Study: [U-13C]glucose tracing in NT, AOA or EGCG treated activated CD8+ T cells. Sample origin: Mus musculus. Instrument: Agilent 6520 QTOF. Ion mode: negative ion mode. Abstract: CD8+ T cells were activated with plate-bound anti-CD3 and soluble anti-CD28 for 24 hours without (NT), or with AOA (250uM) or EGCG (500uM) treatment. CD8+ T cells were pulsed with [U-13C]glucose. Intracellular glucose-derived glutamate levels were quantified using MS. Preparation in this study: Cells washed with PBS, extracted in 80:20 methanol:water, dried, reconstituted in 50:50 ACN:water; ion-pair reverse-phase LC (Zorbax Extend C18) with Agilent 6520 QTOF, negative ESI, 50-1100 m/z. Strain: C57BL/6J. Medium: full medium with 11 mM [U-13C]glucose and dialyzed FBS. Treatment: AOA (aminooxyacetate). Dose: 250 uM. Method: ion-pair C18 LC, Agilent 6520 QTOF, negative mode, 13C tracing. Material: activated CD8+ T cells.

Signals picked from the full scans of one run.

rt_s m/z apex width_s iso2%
11 244.989 5.7e3 8 -
15 194.990 6.4e3 23 -
27 226.989 4.7e3 5 -
30 100.959 1.5e4 8 -
40 296.985 5.9e3 56 -
78 226.990 5.2e3 14 -
83 149.994 2.1e4 5 -
85 197.807 5.3e3 2 -
85 100.933 1.8e4 6 -
86 144.923 7.7e3 6 -
86 388.156 5.1e3 1 -
91 149.994 1.8e4 6 -
94 253.143 9.0e3 2 -
94 296.985 8.1e3 10 -
95 132.867 7.2e3 1 -
95 134.866 7.4e3 2 -
96 346.871 3.4e4 1 72
96 446.768 5.9e3 1 -
96 121.029 5.6e3 2 -
96 248.973 9.9e4 2 -
97 315.008 5.0e3 2 -
97 129.055 4.2e4 3 -
99 226.992 6.7e3 11 -
100 182.989 5.3e3 9 -
102 137.024 2.2e4 1 -
102 176.997 1.1e4 1 -
102 144.992 1.0e4 7 -
102 358.997 5.5e3 3 -
102 373.008 4.7e3 2 -
102 225.013 9.1e3 2 -
102 244.998 4.7e3 3 -
102 341.003 6.2e3 3 -
102 323.010 5.2e3 2 -
103 308.998 7.8e3 3 -
103 291.006 6.6e3 3 -
105 113.988 1.0e4 19 -
106 112.986 4.2e5 20 -
106 68.996 1.0e5 19 -
106 248.973 1.3e5 2 -
107 100.933 1.7e4 9 -
107 269.139 6.4e3 2 -
108 209.005 4.8e3 12 -
108 131.070 9.4e3 2 -
108 143.034 9.0e3 1 -
108 165.019 3.1e4 1 -
109 149.994 3.7e4 1 -
109 144.923 8.1e3 8 -
109 117.054 4.6e3 1 -
109 192.049 5.8e4 1 5
109 333.091 4.5e4 1 -
109 289.101 2.4e4 1 -
109 103.039 1.5e4 1 -
109 232.990 1.1e4 1 -
109 315.000 5.3e3 2 -
110 326.995 7.8e3 2 -
110 247.001 7.3e3 1 -
110 341.003 6.3e3 2 -
110 214.997 6.3e3 2 -
110 318.997 6.2e3 2 -
110 257.001 6.2e3 1 -
110 351.002 5.9e3 2 -
110 347.000 5.4e3 1 -
110 274.997 5.3e3 2 -
110 262.997 5.2e3 2 -
110 276.994 1.4e4 1 -
110 317.005 1.1e4 1 -
110 308.999 1.1e4 2 -
110 431.011 1.0e4 2 -
110 267.008 9.9e3 1 -
110 334.998 9.8e3 2 -
110 463.019 9.6e3 1 -
110 381.013 9.4e3 2 -
110 259.000 9.4e3 1 -
110 367.003 8.4e3 2 -
110 349.011 8.2e3 2 -
110 291.001 8.1e3 1 -
110 302.994 7.9e3 2 -
110 294.991 7.8e3 1 -
110 299.013 7.5e3 1 -
110 252.995 7.3e3 2 -
110 304.995 6.9e3 1 -
110 336.997 6.7e3 1 -
110 384.998 6.7e3 2 -
110 352.996 6.6e3 2 -
110 477.019 6.5e3 1 -
110 301.002 6.1e3 1 -
110 331.010 6.0e3 1 -
110 322.998 5.9e3 2 -
110 525.014 5.8e3 2 -
110 443.010 5.7e3 1 -
110 511.009 5.7e3 2 -
110 286.997 5.7e3 2 -
110 329.001 5.6e3 1 -
110 479.007 5.6e3 2 -
110 459.012 5.5e3 1 -
110 575.014 5.5e3 2 -
110 427.010 5.5e3 2 -
110 529.010 5.4e3 2 -
110 433.007 5.3e3 2 -
110 242.992 5.3e3 2 -
